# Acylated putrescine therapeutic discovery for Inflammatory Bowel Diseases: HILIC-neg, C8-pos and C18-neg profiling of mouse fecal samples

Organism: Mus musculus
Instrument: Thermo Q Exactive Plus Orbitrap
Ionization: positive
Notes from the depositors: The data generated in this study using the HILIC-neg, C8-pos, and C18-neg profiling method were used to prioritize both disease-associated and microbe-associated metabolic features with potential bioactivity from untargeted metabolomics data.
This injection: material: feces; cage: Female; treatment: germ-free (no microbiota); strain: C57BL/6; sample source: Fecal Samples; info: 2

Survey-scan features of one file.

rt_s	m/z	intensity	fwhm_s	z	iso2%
560	612.556	1.9e8	4	1	9
560	577.518	1.3e7	4	1	9
560	313.273	1.1e7	4	1	3
560	339.289	9.5e6	4	1	2
560	595.529	4.9e6	3	1	9
561	832.686	3.1e6	3	1	19
562	580.545	2.5e6	3	1	11
562	650.571	2.2e6	4	1	-
567	339.289	1.3e7	4	1	2
568	638.571	2.3e8	4	1	10
568	652.586	1.6e7	5	1	10
568	603.533	9.5e6	4	1	-
568	645.532	5.6e6	6	1	3
568	621.545	3.5e6	3	1	12
568	341.304	2.4e6	3	1	-
569	643.526	5.6e7	6	1	-
569	659.500	3.9e6	7	1	-
573	846.702	4.7e6	4	1	16
573	868.684	4.4e6	4	1	16
574	664.587	1.1e7	4	1	11
574	669.542	1.0e7	4	1	11
575	579.534	8.3e6	4	1	9
577	628.587	3.0e6	6	1	-
577	619.527	1.6e7	6	1	9
577	614.572	1.5e7	5	1	10
585	661.516	2.0e6	4	1	14
585	640.587	2.4e7	3	1	10
585	645.542	2.1e7	4	1	10
585	654.602	3.3e6	3	1	11
587	680.582	5.2e6	4	1	11
587	685.537	2.7e6	4	1	9
590	671.558	6.0e6	6	1	12
590	666.603	4.4e6	6	1	12
590	753.581	2.2e6	3	1	16
593	622.613	2.2e6	3	1	-
594	706.597	2.7e6	4	1	14
594	668.655	2.1e6	4	1	11
598	647.458	3.0e7	3	1	11
599	647.558	1.1e7	5	1	10
599	607.565	5.2e6	4	1	10
599	643.606	3.5e6	6	1	-
601	642.603	7.7e6	6	-	-
604	682.598	3.3e6	4	1	11
605	861.658	2.2e6	4	1	17
610	708.613	2.5e6	6	1	13
612	837.657	5.9e6	4	1	17
612	832.702	4.3e6	4	1	18
613	567.456	2.1e6	3	-	-
617	650.644	1.1e7	3	1	12
617	672.626	3.8e6	3	1	14
627	659.595	1.9e6	5	1	12
627	893.720	2.3e6	6	1	18
627	888.765	2.1e6	5	1	19
627	562.535	1.0e7	4	1	9
627	583.464	1.9e6	5	1	9
628	814.671	2.9e6	3	1	19
628	819.626	2.7e6	3	1	-
628	545.508	2.5e6	5	1	10
629	664.660	1.9e6	4	1	-
641	678.676	2.1e6	4	1	-
646	812.655	4.6e6	3	1	18
646	817.610	4.4e6	4	1	18
655	360.323	2.6e6	107	-	-
658	740.676	2.1e6	4	1	13
660	841.609	2.3e6	6	1	18
660	836.654	2.1e6	4	1	20
660	812.654	4.8e7	3	1	18
660	795.628	9.2e6	3	1	18
660	826.670	7.4e6	4	1	20
661	817.609	1.8e7	4	1	21
662	892.738	5.6e6	4	1	21
662	897.693	2.7e6	5	1	21
668	792.708	2.0e6	5	1	16
671	873.694	2.8e6	5	1	19
671	868.739	4.1e6	5	1	20
673	823.678	2.7e6	3	1	17
674	818.723	4.6e6	5	1	17
676	894.754	5.7e7	4	1	21
676	899.709	1.9e7	4	1	20
676	908.769	4.8e6	4	1	21
676	915.682	2.8e6	5	1	24
677	768.707	2.9e6	5	1	17
678	844.738	1.5e7	4	-	-
678	846.744	2.8e6	4	-	-
679	845.741	8.8e6	4	-	-
679	849.693	6.8e6	4	1	17
682	794.722	3.8e6	4	1	18
684	870.753	6.6e7	4	1	20
684	875.708	2.0e7	4	1	19
684	884.768	5.2e6	4	1	22
684	891.682	2.5e6	4	1	27
685	766.648	2.8e6	4	1	19
686	825.693	5.5e6	3	1	17
687	820.738	2.2e7	3	1	18
687	920.768	3.6e6	6	1	-
687	858.753	2.3e6	4	1	-
689	896.769	2.3e8	4	1	20
689	911.787	6.8e6	5	-	-
689	903.730	5.4e6	6	-	-
689	917.697	3.0e6	6	1	-
689	912.790	2.5e6	5	-	-
690	901.723	2.5e7	5	1	-
690	910.783	1.1e7	5	-	-
692	846.754	6.2e7	4	1	18
693	851.709	1.4e7	4	1	18
693	860.769	4.6e6	4	1	17
693	682.649	3.8e6	3	1	14
693	884.769	2.6e6	3	1	-
694	801.693	2.2e6	2	1	18
695	796.738	1.4e7	4	1	16
697	872.769	2.7e8	4	1	19
697	877.724	2.7e7	5	1	19
697	886.783	1.2e7	5	1	22
697	893.697	2.7e6	6	1	-
698	880.714	4.1e6	4	1	25
700	827.709	3.0e6	3	1	17
700	822.753	2.4e7	3	1	17
701	922.783	5.3e6	5	1	-
701	860.769	3.4e6	5	-	-
701	912.799	9.4e6	5	-	-
701	919.713	2.3e6	5	1	-
701	861.773	2.2e6	4	-	-
702	898.784	2.3e8	5	1	21
702	903.739	2.1e7	5	1	22
702	913.802	6.2e6	4	1	-
705	848.769	1.6e8	4	1	18
706	862.784	7.7e6	5	1	19
706	853.724	1.8e7	5	1	19
706	886.785	4.5e6	4	1	-
708	924.799	4.4e6	6	1	26
708	666.617	3.7e6	3	1	14
708	369.351	2.3e6	3	1	5
710	874.785	2.7e8	4	1	19
710	879.739	2.5e7	5	1	21
710	888.799	1.1e7	5	1	22
710	895.713	2.4e6	5	1	28
714	824.769	5.9e7	4	1	17
714	829.724	6.6e6	3	1	16
714	692.633	4.9e6	4	1	14
714	838.784	3.4e6	3	1	17
715	862.784	3.2e6	5	1	-
716	900.800	2.0e8	4	1	20
716	914.814	8.7e6	5	1	20
716	905.754	1.7e7	5	1	22
716	409.382	2.9e6	5	1	7
717	706.648	2.9e6	5	1	-
717	921.729	1.9e6	5	1	24
720	850.785	9.7e7	4	1	18
720	855.740	1.3e7	5	1	17
720	680.633	6.0e6	4	1	16
720	864.800	5.3e6	5	1	22
720	888.800	4.5e6	5	-	-
720	383.367	3.4e6	5	1	6
721	889.803	2.7e6	5	-	-
721	926.816	9.4e6	4	1	24
722	931.771	1.9e6	4	1	24
725	876.801	1.4e8	4	1	20
725	881.756	1.9e7	5	1	21
725	890.815	8.4e6	5	1	22
728	720.665	3.0e6	4	1	18
728	423.398	2.7e6	3	1	5
728	864.801	2.0e6	5	1	-
730	902.817	1.1e8	4	1	21
730	694.649	1.7e7	5	1	14
730	397.383	1.0e7	5	-	-
730	916.831	6.5e6	6	-	-
731	907.771	1.8e7	6	1	22
731	699.604	4.5e6	6	1	14
731	917.834	4.4e6	5	1	-
731	288.289	4.2e6	319	-	-
731	398.386	3.3e6	5	-	-
731	708.664	2.0e6	8	1	17
734	852.801	2.7e7	4	1	18
734	866.816	2.1e6	5	-	-
735	928.832	1.3e7	4	1	23
735	857.756	5.7e6	5	1	-
735	890.816	2.9e6	5	1	-
736	933.787	4.0e6	4	1	22
739	878.817	3.7e7	4	1	19
739	892.832	3.4e6	4	1	19
740	883.772	1.1e7	4	1	21
743	696.665	4.5e6	5	1	14
743	701.620	3.1e6	5	1	16
745	904.833	2.9e7	4	1	20
745	909.788	9.2e6	5	1	22
745	918.848	2.6e6	4	1	23
750	397.383	5.1e6	5	1	5
751	930.848	7.2e6	5	1	22
751	935.803	3.4e6	5	1	25
755	880.833	5.1e6	4	1	-
755	885.788	2.5e6	4	1	18
761	906.849	4.7e6	5	1	20
761	911.804	2.4e6	5	1	23
768	932.864	2.1e6	5	1	23
810	360.323	3.0e6	108	-	-
814	242.211	5.8e6	202	-	-
817	236.071	1.1e7	118	-	-
